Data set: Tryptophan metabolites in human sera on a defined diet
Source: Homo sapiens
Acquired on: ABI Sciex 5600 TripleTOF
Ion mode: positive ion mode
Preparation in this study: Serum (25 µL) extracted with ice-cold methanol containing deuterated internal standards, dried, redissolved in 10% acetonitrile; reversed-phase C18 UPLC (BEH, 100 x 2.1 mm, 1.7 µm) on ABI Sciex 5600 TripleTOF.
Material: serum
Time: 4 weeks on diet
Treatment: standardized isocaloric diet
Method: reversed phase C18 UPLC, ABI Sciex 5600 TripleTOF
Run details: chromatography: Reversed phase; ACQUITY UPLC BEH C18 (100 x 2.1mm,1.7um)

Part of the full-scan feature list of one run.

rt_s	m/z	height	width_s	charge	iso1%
347	171.016	7.3e1	62	-	-
347	413.320	7.1e1	32	-	-
347	143.094	6.3e1	21	-	-
347	74.942	6.1e1	46	-	-
347	157.114	5.0e1	16	-	-
350	259.182	3.2e2	14	-	-
350	72.942	2.8e2	21	-	-
350	87.950	1.3e2	94	-	-
350	101.949	9.2e1	46	-	-
350	216.150	8.9e1	23	-	-
350	160.976	8.4e1	23	-	-
350	129.983	7.7e1	46	-	-
350	82.020	5.2e1	16	-	-
350	141.998	3.8e1	16	-	-
352	371.150	5.8e2	9	-	-
352	313.182	4.5e2	14	-	-
352	183.122	4.5e2	9	-	-
352	311.244	3.5e2	9	-	-
352	185.113	2.9e2	14	-	-
352	150.144	2.7e2	21	-	-
352	90.515	2.6e2	18	-	-
352	227.158	2.3e2	11	-	-
352	137.077	2.3e2	11	-	-
352	113.044	2.1e2	16	-	-
352	141.082	2.0e2	11	-	-
352	258.916	1.8e2	25	-	-
352	155.098	1.7e2	53	-	-
352	151.939	1.6e2	14	-	-
352	217.885	1.6e2	21	-	-
352	140.002	1.6e2	41	-	-
352	263.932	1.4e2	16	-	-
352	153.142	1.4e2	32	-	-
352	231.103	1.0e2	18	-	-
354	241.134	4.5e2	11	-	-
354	151.090	3.7e2	7	-	-
354	199.122	9.6e1	16	-	-
354	215.998	6.7e1	39	-	-
354	293.890	5.3e1	23	-	-
357	120.092	4.6e2	14	-	-
359	166.103	5.2e2	9	-	-
359	220.206	2.1e2	46	-	-
359	279.192	1.3e2	25	-	-
359	255.150	9.9e1	18	-	-
359	181.141	9.6e1	34	-	-
359	271.297	6.0e1	34	-	-
359	105.079	5.5e1	14	-	-
361	197.100	2.6e2	11	-	-
361	111.090	2.3e2	14	-	-
361	238.169	1.9e2	14	-	-
361	202.129	1.1e2	14	-	-
361	171.166	1.1e2	39	-	-
361	395.381	7.9e1	21	-	-
364	83.092	1.2e2	11	-	-
364	355.154	7.6e1	21	-	-
364	115.062	5.8e1	23	-	-
364	182.982	5.6e1	14	-	-
368	67.059	7.0e2	16	-	-
368	137.109	6.5e2	14	-	-
368	225.071	6.3e2	9	-	-
368	127.123	5.8e2	11	-	-
368	273.213	5.7e2	11	-	-
368	119.096	5.2e2	14	-	-
368	105.554	5.0e2	7	-	-
368	256.115	4.1e2	18	-	-
368	91.062	3.6e2	16	-	-
368	154.139	3.1e2	11	-	-
368	95.093	2.9e2	14	-	-
368	81.076	2.2e2	14	-	-
368	136.125	1.9e2	11	-	-
368	186.006	6.9e1	16	-	-
370	186.242	7.6e2	9	-	-
370	242.137	5.9e2	16	-	-
370	224.152	3.2e2	14	-	-
370	257.102	2.8e2	7	-	-
370	187.246	1.9e2	9	-	-
370	225.139	1.6e2	28	-	-
370	126.067	1.3e2	44	-	-
370	290.894	7.6e1	28	-	-
370	214.132	7.3e1	16	-	-
370	178.143	7.1e1	23	-	-
370	217.883	6.0e1	21	-	-
373	218.048	2.8e2	21	-	-
373	118.949	9.5e1	41	-	-
373	72.086	4.3e1	67	-	-
375	143.121	2.0e2	14	-	-
375	186.133	1.9e2	7	-	-
375	158.135	1.8e2	18	-	-
375	158.019	1.4e2	57	-	-
375	163.093	1.2e2	25	-	-
375	212.905	8.5e1	39	-	-
375	126.106	7.6e1	21	-	-
375	121.074	5.0e1	14	-	-
377	377.263	2.6e2	14	-	-
377	139.089	1.8e2	14	-	-
377	187.082	1.4e2	23	-	-
377	209.103	7.0e1	16	-	-
377	75.050	5.5e1	25	-	-
380	188.091	6.8e2	16	-	-
380	303.215	5.7e2	16	-	-
380	135.959	2.6e2	14	-	-
380	211.131	2.0e2	30	-	-
380	372.150	2.0e2	21	-	-
380	120.092	1.9e2	14	-	-
380	170.110	1.7e2	21	-	-
380	116.984	9.5e1	55	-	-
380	101.069	7.0e1	41	-	-
382	69.999	2.2e2	53	-	-
382	355.278	1.4e2	14	-	-
384	153.039	8.8e2	9	-	-
384	217.130	6.1e2	16	-	-
384	239.117	4.9e2	16	1	18
384	175.053	4.1e2	9	-	-
384	358.255	3.7e2	9	-	-
384	171.118	3.1e2	18	-	-
384	209.140	2.7e2	14	-	-
384	211.155	2.4e2	21	-	-
384	138.069	2.3e2	16	-	-
384	371.363	2.2e2	7	-	-
384	140.012	2.0e2	9	-	-
384	265.136	2.0e2	25	-	-
384	301.183	1.9e2	16	-	-
384	141.106	1.4e2	18	-	-
384	185.006	1.3e2	37	-	-
384	113.070	1.1e2	30	-	-
384	351.349	1.1e2	30	-	-
384	191.960	1.0e2	16	-	-
384	111.972	1.0e2	44	-	-
384	193.939	9.6e1	21	-	-
384	185.115	9.0e1	23	-	-
384	102.963	8.9e1	30	-	-
384	132.016	8.9e1	39	-	-
384	228.157	8.3e1	41	-	-
384	392.338	8.2e1	21	-	-
384	172.118	7.2e1	16	-	-
384	181.951	6.3e1	23	-	-
387	245.167	5.6e2	23	-	-
387	151.126	3.3e2	18	-	-
387	179.126	2.7e2	18	-	-
387	133.114	2.6e2	14	-	-
387	193.144	2.1e2	16	-	-
387	327.120	1.5e2	34	-	-
387	161.115	1.1e2	16	-	-
387	158.098	9.2e1	55	-	-
387	85.001	8.2e1	44	-	-
387	74.065	7.4e1	46	-	-
387	305.194	7.2e1	14	-	-
387	195.122	6.5e1	28	-	-
389	156.981	2.6e2	74	-	-
389	156.122	1.7e2	18	-	-
389	303.921	1.5e2	14	-	-
389	104.018	1.5e2	30	-	-
389	243.913	1.2e2	30	-	-
389	209.967	8.8e1	28	-	-
389	384.348	7.3e1	9	-	-
389	168.083	6.0e1	14	-	-
391	166.104	2.1e2	23	-	-
391	56.053	1.2e2	48	-	-
391	270.313	1.0e2	18	-	-
391	180.122	9.6e1	25	-	-
391	253.210	8.9e1	18	-	-
391	83.945	6.9e1	53	-	-
391	83.056	6.0e1	41	-	-
391	131.964	5.3e1	62	-	-
391	135.130	5.3e1	57	-	-
393	299.181	6.0e2	21	-	-
393	113.973	5.7e2	44	-	-
393	149.038	5.7e2	23	-	-
393	115.974	5.3e2	76	-	-
393	335.166	4.7e2	23	-	-
393	153.107	4.3e2	11	-	-
393	126.976	4.2e2	53	-	-
393	190.954	4.0e2	21	-	-
393	220.138	3.7e2	9	-	-
393	171.014	3.5e2	11	-	-
393	205.108	3.2e2	9	-	-
393	341.137	2.7e2	16	-	-
393	170.135	2.4e2	9	-	-
393	254.169	2.4e2	25	-	-
393	140.083	1.9e2	16	-	-
393	358.245	1.8e2	9	-	-
393	167.935	1.8e2	23	-	-
393	162.015	1.6e2	14	-	-
393	165.108	1.4e2	16	-	-
393	141.084	1.4e2	16	-	-
393	277.250	1.3e2	37	-	-
393	169.106	1.1e2	18	-	-
393	127.124	1.0e2	18	-	-
393	125.998	9.7e1	16	-	-
393	102.021	9.7e1	11	-	-
393	131.131	9.3e1	16	-	-
393	130.020	8.2e1	37	-	-
393	98.069	7.6e1	21	-	-
393	104.079	7.3e1	44	-	-
393	158.170	7.2e1	60	-	-
393	143.949	6.9e1	11	-	-
393	123.129	6.4e1	34	-	-
393	152.124	5.9e1	16	-	-
393	277.136	5.0e1	18	-	-
396	236.195	4.9e2	37	-	-
396	71.934	3.2e2	39	-	-
396	227.155	2.9e2	23	-	-
396	249.139	2.1e2	9	-	-
396	225.986	1.4e2	12	-	-
396	193.106	1.2e2	37	-	-
396	87.951	9.8e1	18	-	-
396	133.942	8.9e1	67	-	-
396	208.157	8.9e1	16	-	-
396	239.265	6.6e1	28	-	-
396	96.053	6.3e1	41	-	-
398	172.995	2.0e2	32	-	-
398	107.960	1.5e2	41	-	-
398	128.085	1.4e2	23	-	-
398	215.996	1.4e2	14	-	-
398	200.096	1.2e2	46	-	-
398	229.171	1.2e2	14	-	-
398	149.075	8.7e1	51	-	-
400	125.108	2.3e2	16	-	-
400	244.182	1.7e2	18	-	-
400	212.151	1.6e2	16	-	-
400	184.905	9.7e1	62	-	-
400	167.090	8.3e1	32	-	-
400	223.194	7.2e1	21	-	-
400	212.906	6.9e1	46	-	-
403	109.111	4.9e2	9	-	-
403	167.124	2.5e2	23	-	-
403	110.019	1.3e2	39	-	-
403	172.010	1.2e2	34	-	-
403	223.932	8.8e1	41	-	-
403	119.968	6.8e1	37	-	-
405	181.106	8.4e2	21	-	-
405	175.053	6.8e2	11	-	-
405	347.247	6.4e2	16	-	-
405	128.963	5.8e2	30	-	-
405	137.073	5.0e2	16	-	-
405	260.065	3.6e2	9	-	-
405	140.012	2.6e2	7	-	-
405	135.094	2.3e2	14	-	-
405	325.263	2.2e2	18	-	-
405	199.121	2.1e2	32	-	-
405	109.074	1.6e2	14	-	-
405	127.088	1.4e2	41	-	-
405	163.092	1.4e2	99	-	-
405	225.282	1.4e2	18	-	-
405	279.195	1.3e2	37	-	-
405	195.086	1.0e2	32	-	-
405	85.034	4.2e1	25	-	-
407	223.119	1.1e3	9	-	-
407	183.121	4.3e2	11	-	-
407	119.097	2.6e2	9	-	-
407	137.110	2.4e2	16	-	-
407	262.889	1.9e2	23	-	-
407	171.097	1.8e2	14	-	-
407	215.047	1.7e2	9	-	-
407	243.049	1.3e2	11	-	-
407	53.847	1.1e2	41	-	-
407	180.084	1.0e2	16	-	-
407	79.005	1.0e2	48	-	-
410	271.185	1.3e2	23	-	-
410	270.309	9.7e1	14	-	-
410	253.172	8.6e1	23	-	-
414	156.154	7.7e2	7	-	-
414	139.125	3.9e2	12	-	-
414	121.112	3.8e2	9	-	-
414	267.152	3.7e2	16	-	-
414	285.165	3.7e2	9	-	-
414	251.155	8.3e1	21	-	-
416	239.116	5.5e2	11	-	-
416	208.967	3.0e2	34	-	-
416	251.214	3.0e2	14	-	-
416	353.361	1.9e2	11	-	-
416	313.181	1.7e2	39	-	-
416	225.137	1.3e2	37	-	-
416	241.095	1.3e2	16	-	-
416	243.149	1.2e2	32	-	-
416	125.978	1.2e2	28	-	-
416	218.047	1.1e2	30	-	-
416	241.914	1.1e2	21	-	-
416	182.981	1.1e2	90	-	-
416	303.921	1.0e2	97	-	-
416	179.124	9.8e1	25	-	-
416	177.076	9.1e1	21	-	-
416	177.109	8.6e1	21	-	-
416	178.142	8.5e1	34	-	-
416	283.207	6.6e1	16	-	-
416	224.094	5.6e1	23	-	-
419	273.200	8.6e2	25	1	29
419	141.001	1.7e2	28	-	-
419	86.067	8.5e1	62	-	-
419	253.209	7.8e1	30	-	-
419	112.086	7.4e1	37	-	-
419	143.048	7.1e1	16	-	-
419	140.001	5.9e1	25	-	-
419	133.041	4.9e1	14	-	-
423	149.060	2.0e2	9	-	-
423	138.991	9.0e1	41	-	-
423	75.050	6.8e1	41	-	-
426	327.267	4.4e2	14	-	-
426	353.358	2.6e2	16	-	-
426	91.512	1.4e2	34	-	-
426	100.941	1.2e2	23	-	-
426	131.131	9.8e1	11	-	-
426	143.094	6.3e1	18	-	-
426	211.166	5.7e1	30	-	-
428	153.143	6.6e2	16	-	-
428	391.279	3.9e2	18	-	-
428	135.130	2.8e2	9	-	-
428	229.168	2.5e2	30	-	-
428	199.116	2.4e2	32	-	-
428	301.181	1.9e2	18	-	-
428	369.295	1.7e2	18	-	-
428	230.165	1.2e2	14	-	-
428	218.952	1.2e2	30	-	-
428	217.885	9.7e1	23	-	-
428	275.922	8.7e1	46	-	-
428	386.323	8.6e1	14	-	-
428	239.264	7.2e1	25	-	-
428	127.087	4.9e1	18	-	-
430	154.103	6.8e1	28	-	-
433	198.171	2.4e2	11	-	-
433	144.080	8.2e1	48	-	-
433	166.103	6.7e1	14	-	-
433	113.117	6.6e1	25	-	-
433	132.016	5.8e1	23	-	-
433	119.967	4.8e1	16	-	-
435	134.073	7.9e2	9	-	-
435	117.970	3.3e2	9	-	-
435	234.008	3.1e2	14	-	-
435	193.143	2.8e2	21	-	-
435	383.341	2.0e2	37	-	-
435	210.134	2.0e2	9	-	-
435	191.955	1.6e2	28	-	-
435	61.011	1.5e2	74	-	-
435	270.311	1.3e2	37	-	-
435	121.076	7.5e1	46	-	-
437	55.011	2.5e2	28	-	-
437	148.054	1.7e2	16	-	-
437	191.126	1.1e2	18	-	-
437	219.130	8.9e1	18	-	-
437	138.000	7.6e1	44	-	-
437	118.949	7.4e1	30	-	-
439	185.135	1.1e3	14	1	12
439	156.117	1.5e2	9	-	-
439	103.965	1.1e2	44	-	-
439	74.943	1.0e2	11	-	-
439	143.096	1.0e2	23	-	-
439	130.099	8.8e1	69	-	-
442	271.186	9.6e2	14	-	-
442	311.184	8.8e2	25	-	-
442	317.232	4.0e2	21	-	-
442	351.198	2.5e2	44	-	-
442	269.169	1.7e2	23	-	-
444	257.216	3.8e2	12	-	-
446	157.102	1.0e3	11	-	-
446	107.095	9.6e2	14	-	-
446	153.106	9.4e2	9	-	-
446	109.111	9.1e2	9	-	-
446	143.121	7.5e2	14	-	-
446	155.123	7.2e2	21	-	-
446	83.092	6.3e2	7	-	-
446	151.090	5.9e2	9	-	-
446	123.092	4.9e2	11	-	-
446	111.091	4.7e2	14	-	-
446	91.062	2.3e2	14	-	-
446	139.089	2.1e2	23	-	-
446	97.073	9.8e1	67	-	-
446	120.092	6.4e1	28	-	-
449	140.106	2.7e2	18	-	-
449	167.088	1.7e2	9	-	-
449	158.095	9.4e1	37	-	-
451	362.147	8.2e2	9	-	-
451	83.056	5.5e2	14	-	-
451	277.136	3.7e2	11	-	-
451	179.126	2.1e2	57	-	-
451	85.001	9.5e1	76	-	-
451	128.082	8.3e1	23	-	-
451	116.081	5.7e1	60	-	-
451	104.079	5.5e1	23	-	-
453	310.237	8.0e2	11	-	-
453	128.982	2.8e2	14	-	-
453	127.051	2.0e2	25	-	-
453	125.974	1.2e2	21	-	-
453	96.053	8.6e1	87	-	-
456	300.181	8.9e2	18	-	-
456	151.127	4.3e2	16	-	-
456	158.134	4.2e2	18	-	-
456	226.168	4.0e2	14	-	-
456	301.183	3.9e2	18	-	-
456	61.044	2.9e2	44	-	-
456	225.139	2.9e2	21	-	-
456	241.280	2.1e2	32	-	-
456	84.004	2.1e2	78	-	-
456	369.398	2.0e2	37	-	-
456	413.325	1.9e2	18	-	-
456	223.158	1.8e2	32	-	-
456	265.135	1.7e2	18	-	-
456	371.359	1.6e2	23	-	-
456	70.997	1.2e2	97	-	-
456	221.140	1.2e2	51	-	-
456	126.067	9.5e1	53	-	-
456	116.982	8.9e1	9	-	-
